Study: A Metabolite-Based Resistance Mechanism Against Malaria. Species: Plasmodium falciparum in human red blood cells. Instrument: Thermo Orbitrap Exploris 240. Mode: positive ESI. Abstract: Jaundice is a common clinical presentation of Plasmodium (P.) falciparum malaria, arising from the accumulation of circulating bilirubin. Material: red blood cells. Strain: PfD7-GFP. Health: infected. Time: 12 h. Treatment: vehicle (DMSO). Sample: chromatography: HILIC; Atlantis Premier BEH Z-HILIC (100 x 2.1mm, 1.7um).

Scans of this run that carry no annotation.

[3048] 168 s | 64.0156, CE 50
58.657 : 1.000
60.681 : 0.897

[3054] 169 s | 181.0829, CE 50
50.913 : 1.000
91.113 : 0.748
115.104 : 0.782
159.108 : 0.872

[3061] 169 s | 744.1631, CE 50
95.307 : 0.944
100.429 : 0.895
190.860 : 1.000
241.730 : 0.946

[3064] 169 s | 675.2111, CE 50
132.093 : 0.311
132.109 : 0.351
215.112 : 0.332
497.144 : 0.356
498.150 : 0.734
557.167 : 0.744
616.177 : 1.000

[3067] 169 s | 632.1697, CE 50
206.931 : 0.338
260.137 : 0.344
433.235 : 0.364
485.145 : 0.436
572.155 : 0.489
632.167 : 1.000

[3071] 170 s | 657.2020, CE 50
114.177 : 0.810
120.904 : 0.740
551.082 : 1.000

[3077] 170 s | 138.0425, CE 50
55.934 : 0.742
87.905 : 0.250
95.043 : 0.325
111.039 : 1.000
114.972 : 0.504
120.040 : 0.570

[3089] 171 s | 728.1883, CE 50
116.136 : 0.103
265.257 : 0.106
284.300 : 0.092
498.150 : 0.292
521.136 : 1.000
550.175 : 0.171
579.150 : 0.158
594.165 : 0.728
612.186 : 0.245
638.153 : 0.132
656.166 : 0.280

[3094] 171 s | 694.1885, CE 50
352.666 : 0.135
497.140 : 0.296
498.151 : 0.430
554.309 : 0.127
557.165 : 0.548
616.175 : 1.000
653.522 : 0.134

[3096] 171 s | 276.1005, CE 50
61.594 : 0.675
79.855 : 0.728
85.029 : 0.727
141.014 : 1.000

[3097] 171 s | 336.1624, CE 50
59.975 : 0.932
88.099 : 1.000
97.482 : 0.895
133.939 : 0.895
137.693 : 0.888

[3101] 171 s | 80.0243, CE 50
52.365 : 0.115
80.025 : 1.000

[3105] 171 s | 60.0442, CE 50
42.034 : 0.012
43.018 : 0.352
60.044 : 1.000

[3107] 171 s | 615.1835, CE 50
466.103 : 0.034
467.109 : 0.039
480.120 : 0.034
481.123 : 0.114
482.132 : 0.138
483.132 : 0.042
495.146 : 0.072
496.150 : 0.511
497.155 : 0.683
498.148 : 0.129
555.167 : 0.051
556.171 : 0.675
557.160 : 0.117
615.184 : 1.000

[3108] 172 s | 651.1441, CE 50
481.111 : 0.166
482.119 : 0.368
483.126 : 0.552
497.142 : 0.593
498.150 : 0.497
541.131 : 0.267
542.138 : 0.350
555.150 : 0.125
556.156 : 0.150
557.162 : 0.535
592.132 : 0.193
615.167 : 1.000
616.177 : 0.168
651.144 : 0.245

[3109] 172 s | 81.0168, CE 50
55.703 : 0.071
65.994 : 0.257
81.017 : 1.000

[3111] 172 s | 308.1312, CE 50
101.040 : 0.478
145.047 : 1.000
145.939 : 0.486
161.123 : 0.363
201.074 : 0.424
256.266 : 0.353

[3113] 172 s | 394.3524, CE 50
89.060 : 0.767
134.096 : 1.000
230.141 : 0.687
323.257 : 0.795
394.348 : 0.775

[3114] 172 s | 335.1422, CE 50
55.721 : 0.808
97.301 : 0.821
107.562 : 1.000
117.131 : 0.719
147.133 : 0.678
152.583 : 0.793
204.379 : 0.758

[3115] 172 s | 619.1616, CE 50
471.111 : 0.060
484.127 : 0.128
485.126 : 0.165
486.131 : 0.108
496.382 : 0.057
498.144 : 0.187
499.147 : 0.428
500.152 : 0.677
501.150 : 0.922
558.165 : 0.136
559.166 : 0.114
560.168 : 1.000

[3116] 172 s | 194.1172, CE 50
88.117 : 0.258
100.032 : 0.297
135.044 : 1.000
186.785 : 0.280
194.117 : 0.778

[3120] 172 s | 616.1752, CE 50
467.092 : 0.018
468.102 : 0.038
469.113 : 0.012
470.119 : 0.012
471.127 : 0.011
481.110 : 0.018
482.118 : 0.064
483.126 : 0.115
484.136 : 0.014
496.136 : 0.026
497.141 : 0.347
498.149 : 0.627
557.162 : 0.724
616.175 : 1.000

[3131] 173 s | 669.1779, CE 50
100.969 : 0.230
142.841 : 0.226
229.818 : 0.222
497.143 : 0.400
498.149 : 0.225
530.649 : 0.251
557.166 : 0.752
575.634 : 0.254
616.171 : 1.000

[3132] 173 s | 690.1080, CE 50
365.965 : 0.247
497.139 : 0.394
498.152 : 1.000
557.162 : 0.767
616.180 : 0.961

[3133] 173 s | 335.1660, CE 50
55.255 : 0.785
59.180 : 0.712
66.007 : 1.000
107.665 : 0.800
108.010 : 0.750
151.203 : 0.757
245.858 : 0.982

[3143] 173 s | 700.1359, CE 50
82.717 : 0.795
95.481 : 0.852
192.097 : 0.829
193.127 : 0.867
595.898 : 1.000

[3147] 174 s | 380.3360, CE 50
59.255 : 0.939
64.506 : 0.893
105.838 : 1.000
131.894 : 0.883
372.886 : 0.887

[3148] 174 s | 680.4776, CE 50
72.314 : 0.917
85.268 : 0.914
124.673 : 1.000
135.563 : 0.872
143.808 : 0.931
190.798 : 0.958
460.497 : 0.985

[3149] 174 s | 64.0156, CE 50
48.079 : 1.000
50.133 : 0.948
59.084 : 0.901

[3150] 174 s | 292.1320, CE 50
52.239 : 0.775
52.727 : 0.903
61.650 : 0.970
73.397 : 0.742
89.737 : 1.000
276.252 : 0.889
292.133 : 0.871

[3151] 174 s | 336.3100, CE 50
57.455 : 0.797
58.001 : 1.000
78.272 : 0.865
94.936 : 0.898
136.799 : 0.844
275.525 : 0.964

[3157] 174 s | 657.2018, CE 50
74.443 : 0.862
94.676 : 1.000
173.753 : 0.867
261.723 : 0.879
263.197 : 0.992
289.103 : 0.867

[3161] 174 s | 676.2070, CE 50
212.052 : 0.261
233.864 : 0.223
300.172 : 0.245
368.958 : 0.263
498.152 : 0.572
557.164 : 0.710
616.179 : 1.000

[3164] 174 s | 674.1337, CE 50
74.030 : 0.285
144.869 : 0.377
288.977 : 0.300
463.716 : 0.315
493.917 : 0.329
497.145 : 0.521
498.149 : 0.881
521.139 : 0.618
533.708 : 0.361
557.162 : 0.844
616.175 : 1.000

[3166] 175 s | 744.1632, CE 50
80.239 : 0.914
87.142 : 1.000
87.362 : 0.908
102.381 : 0.905
225.710 : 0.913

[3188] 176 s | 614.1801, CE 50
465.098 : 0.013
466.109 : 0.049
467.113 : 0.010
479.118 : 0.018
480.122 : 0.067
481.131 : 0.122
482.137 : 0.014
483.141 : 0.013
493.128 : 0.012
494.140 : 0.029
495.146 : 0.351
496.154 : 0.568
555.167 : 0.610
614.180 : 1.000

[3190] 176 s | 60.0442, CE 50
42.034 : 0.015
43.018 : 0.363
60.044 : 1.000

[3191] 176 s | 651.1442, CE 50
481.111 : 0.151
482.119 : 0.359
483.127 : 0.546
496.136 : 0.125
497.142 : 0.602
498.149 : 0.479
541.131 : 0.250
542.135 : 0.312
556.152 : 0.143
557.162 : 0.550
592.131 : 0.198
615.167 : 1.000
616.175 : 0.143
651.144 : 0.237

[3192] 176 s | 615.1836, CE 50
466.102 : 0.026
467.112 : 0.033
480.124 : 0.031
481.127 : 0.089
482.130 : 0.129
483.128 : 0.046
495.147 : 0.074
496.151 : 0.454
497.155 : 0.629
498.151 : 0.142
555.163 : 0.048
556.170 : 0.701
557.163 : 0.116
615.184 : 1.000

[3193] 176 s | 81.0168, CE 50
40.655 : 0.066
63.007 : 0.085
65.994 : 0.172
69.802 : 0.070
78.423 : 0.066
81.017 : 1.000

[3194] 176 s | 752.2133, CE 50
497.144 : 0.352
498.148 : 0.548
557.164 : 0.604
616.175 : 1.000

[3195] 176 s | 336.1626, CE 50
53.762 : 0.836
58.934 : 1.000
66.767 : 0.928
82.682 : 0.865
93.253 : 0.940
131.269 : 0.852
241.153 : 0.837

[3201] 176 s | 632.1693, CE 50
112.044 : 0.384
150.812 : 0.400
248.757 : 0.455
484.140 : 0.419
531.128 : 0.576
544.158 : 0.464
554.234 : 0.464
573.164 : 0.751
603.170 : 0.523
632.172 : 1.000

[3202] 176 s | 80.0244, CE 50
62.014 : 0.210
80.025 : 1.000

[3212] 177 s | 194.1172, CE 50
93.072 : 0.281
107.049 : 0.385
135.044 : 1.000
194.118 : 0.662

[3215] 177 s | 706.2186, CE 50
168.127 : 0.330
290.113 : 0.323
557.164 : 0.720
607.272 : 0.366
616.176 : 1.000

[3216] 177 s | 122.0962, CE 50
43.668 : 0.064
43.945 : 0.060
55.139 : 0.062
79.091 : 0.059
122.096 : 1.000

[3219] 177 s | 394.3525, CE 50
107.082 : 0.832
323.257 : 1.000
358.917 : 0.967

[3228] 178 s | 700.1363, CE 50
497.147 : 0.821
543.279 : 0.938
628.952 : 1.000
665.492 : 0.893

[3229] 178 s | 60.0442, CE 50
42.034 : 0.230
43.018 : 0.124
44.013 : 0.874
44.021 : 1.000

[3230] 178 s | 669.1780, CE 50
145.316 : 0.293
208.565 : 0.314
498.153 : 0.658
557.164 : 1.000
616.177 : 0.814

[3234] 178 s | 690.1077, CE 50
322.354 : 0.240
494.718 : 0.303
497.146 : 0.560
498.150 : 0.692
545.794 : 0.233
557.159 : 0.576
616.176 : 1.000

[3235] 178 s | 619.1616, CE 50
286.266 : 0.065
344.061 : 0.063
471.103 : 0.069
472.125 : 0.058
484.122 : 0.134
485.123 : 0.099
486.132 : 0.117
498.145 : 0.206
499.152 : 0.341
500.150 : 0.611
501.151 : 0.738
558.166 : 0.127
559.166 : 0.207
560.168 : 1.000

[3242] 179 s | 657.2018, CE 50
85.445 : 0.870
91.189 : 0.853
99.286 : 0.877
116.419 : 0.781
124.791 : 0.905
300.449 : 1.000

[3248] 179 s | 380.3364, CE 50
56.895 : 0.979
89.060 : 0.878
161.040 : 0.794
261.767 : 1.000
351.675 : 0.778

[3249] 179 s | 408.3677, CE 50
69.146 : 0.941
146.512 : 0.802
202.907 : 0.853
393.098 : 0.837
399.861 : 1.000

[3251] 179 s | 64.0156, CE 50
41.935 : 1.000
43.149 : 0.844
43.781 : 0.820
43.850 : 0.878
44.565 : 0.867
45.244 : 0.959
46.495 : 0.851
46.650 : 0.850
48.813 : 0.867
50.357 : 0.918
55.081 : 0.874
55.558 : 0.841
58.780 : 0.841
60.403 : 0.853

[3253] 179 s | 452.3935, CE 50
81.301 : 1.000
97.035 : 0.885
133.085 : 0.977
420.663 : 0.892

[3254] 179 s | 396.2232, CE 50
53.715 : 0.337
69.657 : 0.343
71.860 : 0.344
90.426 : 0.386
104.977 : 0.483
110.071 : 1.000
123.846 : 0.347
124.573 : 0.350

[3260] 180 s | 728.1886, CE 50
173.031 : 0.167
291.264 : 0.189
305.792 : 0.168
521.141 : 1.000
594.171 : 0.610
712.292 : 0.155

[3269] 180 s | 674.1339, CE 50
497.143 : 0.678
498.148 : 0.675
557.164 : 0.608
616.179 : 1.000

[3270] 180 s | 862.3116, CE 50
133.081 : 0.028
154.035 : 0.025
160.000 : 0.025
199.199 : 0.026
272.252 : 0.026
342.958 : 0.025
482.117 : 0.038
483.128 : 0.099
497.142 : 0.359
498.150 : 0.618
557.163 : 0.887
616.175 : 1.000
616.303 : 0.050
618.277 : 0.030

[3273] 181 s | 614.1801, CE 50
465.097 : 0.019
466.106 : 0.046
467.123 : 0.012
469.129 : 0.011
479.116 : 0.019
480.123 : 0.060
481.131 : 0.117
482.134 : 0.013
494.139 : 0.026
495.054 : 0.016
495.147 : 0.401
496.154 : 0.693
555.167 : 0.681
614.180 : 1.000

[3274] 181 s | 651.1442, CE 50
468.101 : 0.114
481.114 : 0.117
482.118 : 0.320
483.126 : 0.409
497.141 : 0.527
498.150 : 0.410
541.133 : 0.253
542.140 : 0.288
556.155 : 0.129
557.163 : 0.500
592.132 : 0.192
615.168 : 1.000
616.173 : 0.179
651.145 : 0.280

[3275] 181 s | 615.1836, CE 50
118.158 : 0.025
467.111 : 0.074
480.114 : 0.031
481.126 : 0.126
482.133 : 0.171
483.136 : 0.043
495.146 : 0.090
496.150 : 0.499
497.156 : 0.678
498.150 : 0.134
555.160 : 0.046
556.170 : 0.660
557.163 : 0.140
615.183 : 1.000

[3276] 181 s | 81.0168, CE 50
41.761 : 0.076
63.006 : 0.096
63.513 : 0.065
65.994 : 0.261
81.017 : 1.000

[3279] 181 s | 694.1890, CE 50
140.143 : 0.292
303.762 : 0.303
497.140 : 0.562
498.152 : 0.645
557.161 : 0.772
616.179 : 1.000
625.370 : 0.305

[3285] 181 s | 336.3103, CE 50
50.697 : 0.805
73.327 : 0.763
94.688 : 0.802
127.438 : 0.813
145.181 : 0.880
150.534 : 1.000
279.241 : 0.800

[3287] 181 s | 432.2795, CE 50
57.708 : 1.000
77.343 : 0.972
83.838 : 0.833
89.060 : 0.934
90.316 : 0.793
155.520 : 0.943
246.863 : 0.886
357.849 : 0.826

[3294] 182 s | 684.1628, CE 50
73.047 : 0.121
156.893 : 0.119
206.867 : 0.136
231.155 : 0.145
324.792 : 0.126
498.151 : 0.194
521.140 : 1.000
579.148 : 0.187
591.015 : 0.142
594.165 : 0.604
612.183 : 0.201
656.164 : 0.183

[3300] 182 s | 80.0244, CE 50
62.014 : 0.170
80.025 : 1.000

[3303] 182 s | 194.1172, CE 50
51.977 : 0.282
89.879 : 0.303
107.049 : 0.340
135.044 : 1.000
194.117 : 0.365

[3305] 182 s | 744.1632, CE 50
85.243 : 0.907
97.064 : 1.000
141.191 : 0.988
172.286 : 0.928
455.751 : 0.987

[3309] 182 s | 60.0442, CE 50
42.034 : 0.011
43.018 : 0.329
60.044 : 1.000

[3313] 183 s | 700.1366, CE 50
192.088 : 0.853
250.515 : 0.863
498.155 : 1.000

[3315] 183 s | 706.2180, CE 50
94.020 : 0.253
358.722 : 0.289
406.070 : 0.254
498.148 : 0.323
557.160 : 0.610
616.174 : 1.000

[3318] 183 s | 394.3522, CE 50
152.835 : 0.732
157.177 : 0.834
176.834 : 1.000
261.129 : 0.918

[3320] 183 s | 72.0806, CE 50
58.340 : 0.261
72.081 : 1.000

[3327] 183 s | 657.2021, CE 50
69.881 : 0.817
216.482 : 0.737
255.083 : 0.756
527.415 : 1.000

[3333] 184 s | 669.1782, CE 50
94.902 : 0.347
497.137 : 0.399
498.150 : 0.487
557.165 : 0.650
616.180 : 1.000

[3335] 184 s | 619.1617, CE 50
316.388 : 0.063
472.134 : 0.064
485.124 : 0.134
486.127 : 0.126
498.144 : 0.202
499.148 : 0.449
500.151 : 0.690
501.149 : 1.000
504.448 : 0.065
558.171 : 0.170
559.168 : 0.165
560.169 : 0.977

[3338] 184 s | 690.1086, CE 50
178.220 : 0.273
497.146 : 0.501
498.151 : 0.634
557.166 : 1.000
616.178 : 0.490

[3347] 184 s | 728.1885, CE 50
437.234 : 0.311
493.302 : 0.316
521.141 : 1.000
594.168 : 0.682

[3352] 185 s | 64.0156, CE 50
43.407 : 0.828
43.673 : 0.809
44.295 : 0.876
45.332 : 0.970
46.164 : 0.832
46.202 : 0.863
46.470 : 0.886
47.752 : 0.996
51.123 : 0.813
51.490 : 0.842
55.140 : 0.844
55.628 : 0.822
55.764 : 0.921
61.192 : 1.000

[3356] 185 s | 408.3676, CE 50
103.656 : 0.919
114.808 : 0.950
169.676 : 0.981
175.153 : 0.922
388.437 : 1.000

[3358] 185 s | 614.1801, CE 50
466.110 : 0.043
467.115 : 0.022
468.124 : 0.016
479.114 : 0.023
480.124 : 0.059
481.130 : 0.112
482.145 : 0.013
494.138 : 0.035
495.054 : 0.020
495.146 : 0.392
496.154 : 0.613
540.141 : 0.013
555.167 : 0.609
614.180 : 1.000

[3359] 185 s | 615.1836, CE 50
467.112 : 0.049
469.128 : 0.030
481.126 : 0.069
482.132 : 0.154
483.128 : 0.063
495.143 : 0.103
496.149 : 0.468
497.156 : 0.783
498.149 : 0.147
555.170 : 0.042
556.171 : 0.727
556.282 : 0.036
557.163 : 0.115
615.183 : 1.000

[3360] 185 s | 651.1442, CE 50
481.105 : 0.125
482.118 : 0.265
483.125 : 0.381
497.142 : 0.426
498.151 : 0.366
541.132 : 0.171
542.140 : 0.248
556.158 : 0.084
557.161 : 0.394
592.127 : 0.173
600.150 : 0.086
615.168 : 1.000
616.171 : 0.140
651.146 : 0.273

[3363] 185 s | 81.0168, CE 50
41.865 : 0.060
43.265 : 0.061
63.006 : 0.111
65.994 : 0.233
81.017 : 1.000

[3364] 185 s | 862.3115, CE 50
130.936 : 0.017
138.057 : 0.017
238.934 : 0.018
482.117 : 0.022
483.126 : 0.076
497.142 : 0.309
498.149 : 0.487
557.051 : 0.025
557.163 : 0.775
616.175 : 1.000

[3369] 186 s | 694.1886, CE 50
401.813 : 0.261
497.147 : 0.268
498.151 : 0.597
557.164 : 1.000
616.175 : 0.927
